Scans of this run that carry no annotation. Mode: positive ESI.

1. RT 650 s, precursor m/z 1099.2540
dominant [> 50 %]: [542.119 541.117]
major [15–50 %]: [1097.236 1096.225 1095.198 616.135 615.135 581.108 543.113 507.088 467.103]
minor [4–15 %]: [1095.257 617.134 468.100]

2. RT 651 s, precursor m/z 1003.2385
dominant [> 50 %]: [1003.233]
minor [4–15 %]: [239.097]
trace [≤ 4 %]: [1001.295 1001.229 999.227 640.071 417.016 359.031 285.040 237.081 226.041 225.042 223.064 167.057]

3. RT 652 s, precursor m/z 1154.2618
dominant [> 50 %]: [1154.266]
major [15–50 %]: [1082.266 544.120]
minor [4–15 %]: [1152.287 1151.292 1083.275 1081.279 618.153 584.103 545.122 543.125 542.113 541.126 359.053]

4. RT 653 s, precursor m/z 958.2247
dominant [> 50 %]: [958.224]
minor [4–15 %]: [300.051]
trace [≤ 4 %]: [956.253 955.704 955.304 955.262 491.048 475.991 416.052 416.021 373.074 355.068 226.953 225.046]

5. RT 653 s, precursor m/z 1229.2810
dominant [> 50 %]: [1229.282 1227.281]
minor [4–15 %]: [1078.255 655.103 581.110 542.113 541.122 467.099]
trace [≤ 4 %]: [1079.252 1077.257 657.125 641.082 543.130 467.068]

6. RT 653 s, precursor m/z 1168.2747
dominant [> 50 %]: [1168.273]
major [15–50 %]: [542.123 541.122]
minor [4–15 %]: [656.139 617.129 616.154 616.116 582.129 582.093 581.111 544.118 543.126 508.091 355.068]

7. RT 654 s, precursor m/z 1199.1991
dominant [> 50 %]: [1197.199]
major [15–50 %]: [1197.353 1197.299 1197.056 1077.252 541.109 239.090]
minor [4–15 %]: [1195.195 1078.226 699.053 626.027 566.022 415.038 226.953]

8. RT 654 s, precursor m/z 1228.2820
dominant [> 50 %]: [1228.279]
minor [4–15 %]: [1079.251 1078.245 1077.311 1077.256 713.105 603.096 582.111 581.103 543.123 542.133 541.123 226.953 167.060]

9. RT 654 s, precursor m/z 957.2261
dominant [> 50 %]: [957.220]
minor [4–15 %]: [955.232 954.352 417.040 360.033 359.031 358.073 357.067 356.053 299.063 226.954 223.059 167.061]
trace [≤ 4 %]: [226.921]

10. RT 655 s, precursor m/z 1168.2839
dominant [> 50 %]: [1168.277]
major [15–50 %]: [541.117]
minor [4–15 %]: [1165.300 657.137 655.137 616.132 615.144 581.106 543.111 542.117 359.025 355.076 237.079 118.095]

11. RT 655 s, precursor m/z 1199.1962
dominant [> 50 %]: [1199.194 1197.196]
minor [4–15 %]: [1197.060 1196.255 1078.210 1077.261 230.915 215.039 135.023]

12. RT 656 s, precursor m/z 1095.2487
dominant [> 50 %]: [1095.246 541.117]
major [15–50 %]: [1093.267 1093.219 1093.167 615.146 542.123 467.095 239.096]
minor [4–15 %]: [1093.112 616.150 615.103 581.121 468.099]

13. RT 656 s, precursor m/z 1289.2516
dominant [> 50 %]: [1289.262 1287.260]
minor [4–15 %]: [1287.445 1287.036 1080.343 1080.171 615.157 544.082 543.122 541.118 512.098 287.978 226.952 158.966]

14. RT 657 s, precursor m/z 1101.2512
dominant [> 50 %]: [542.122 541.122]
major [15–50 %]: [1099.236 1098.225 1097.262 615.150 581.118 543.125 543.094 468.091 467.100]
minor [4–15 %]: [690.166 655.135 617.148]

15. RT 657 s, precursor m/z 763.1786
dominant [> 50 %]: [763.176]
minor [4–15 %]: [431.086 417.031 416.038 361.022 360.029 359.032 301.059 300.064 299.060 240.095 239.096 225.047 167.055]

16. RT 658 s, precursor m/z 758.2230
dominant [> 50 %]: [359.027 299.061]
major [15–50 %]: [415.036 360.030 355.068 300.062 239.095 225.044 167.057]
minor [4–15 %]: [429.090 361.026 356.071 301.057 281.051]

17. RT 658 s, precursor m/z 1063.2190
dominant [> 50 %]: [1063.217]
major [15–50 %]: [226.948]
minor [4–15 %]: [1061.192 1060.272 1060.209 1059.306 929.112 362.909 239.093 158.965 135.023]
trace [≤ 4 %]: [924.143 701.058 299.036]

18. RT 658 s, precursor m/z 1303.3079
dominant [> 50 %]: [1303.312 1301.295 541.121]
major [15–50 %]: [543.121 542.119]
minor [4–15 %]: [690.160 655.111 617.148 616.140 615.142 583.111 582.120 581.111 544.114]

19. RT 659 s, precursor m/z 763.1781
dominant [> 50 %]: [763.176]
minor [4–15 %]: [359.027 301.059 300.062 299.061 239.093 167.057]
trace [≤ 4 %]: [417.034 415.031 361.028 360.024 241.093 240.098 225.044]

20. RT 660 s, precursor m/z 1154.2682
dominant [> 50 %]: [1154.259]
major [15–50 %]: [1084.245 1082.272 543.121]
minor [4–15 %]: [1152.280 1151.271 1083.271 1082.220 1081.190 585.114 545.109 541.115 474.936 468.112]

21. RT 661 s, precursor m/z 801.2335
dominant [> 50 %]: [299.060]
major [15–50 %]: [360.026 359.027 355.068 301.060 300.057 239.094 225.045 167.056]
minor [4–15 %]: [503.103 429.071 415.036 344.973 281.054]

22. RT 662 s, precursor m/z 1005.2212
dominant [> 50 %]: [1005.217 1003.224]
minor [4–15 %]: [1003.601 1003.069 1002.926 455.052 371.080 362.925 355.073 293.212 226.954]
trace [≤ 4 %]: [1002.296 420.979 270.985]

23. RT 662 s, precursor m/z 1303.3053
dominant [> 50 %]: [1303.303 1301.298 541.116]
major [15–50 %]: [615.145 543.120 543.086 542.118]
minor [4–15 %]: [677.105 655.127 583.113 582.117 581.106 544.121 508.095]

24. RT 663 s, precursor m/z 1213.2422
dominant [> 50 %]: [1213.242 1080.270 1079.254 1078.267 1077.270]
major [15–50 %]: [1081.283 1081.230 541.124]
minor [4–15 %]: [1211.285 1082.283 1079.075 655.119 543.130 542.130]

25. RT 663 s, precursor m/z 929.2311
dominant [> 50 %]: [929.225]
minor [4–15 %]: [926.243 226.951]
trace [≤ 4 %]: [927.243 926.197 925.235 885.529 239.075 237.035 169.053 158.969]

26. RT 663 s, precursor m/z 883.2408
dominant [> 50 %]: [237.077]
major [15–50 %]: [239.080 238.080]
minor [4–15 %]: [881.280 311.101 270.980 241.079 237.017 226.938 202.989 181.069]
trace [≤ 4 %]: [361.012 148.955 136.073]

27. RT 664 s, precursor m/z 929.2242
dominant [> 50 %]: [929.219]
minor [4–15 %]: [927.221 926.227]
trace [≤ 4 %]: [927.281 560.100 534.953 240.091 237.068 226.951 226.038 224.051 170.201 135.975]

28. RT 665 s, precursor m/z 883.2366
dominant [> 50 %]: [883.237 237.077]
major [15–50 %]: [239.078 238.082]
minor [4–15 %]: [311.097 240.084 226.946]
trace [≤ 4 %]: [340.033 312.090 312.066 270.976 256.096 239.024 200.953]

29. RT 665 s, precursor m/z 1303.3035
dominant [> 50 %]: [1303.302 1301.300 541.115]
major [15–50 %]: [615.111 542.122]
minor [4–15 %]: [1169.087 603.111 582.115 581.112 545.107 543.128 467.088 373.096 211.019]

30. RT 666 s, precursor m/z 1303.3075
dominant [> 50 %]: [1301.317 541.122]
major [15–50 %]: [1301.146 543.061 542.128 542.075 467.099]
minor [4–15 %]: [615.148 582.109 581.106 543.121 541.061 507.086 135.023]

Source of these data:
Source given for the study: animalia
MS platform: maXis
Preparation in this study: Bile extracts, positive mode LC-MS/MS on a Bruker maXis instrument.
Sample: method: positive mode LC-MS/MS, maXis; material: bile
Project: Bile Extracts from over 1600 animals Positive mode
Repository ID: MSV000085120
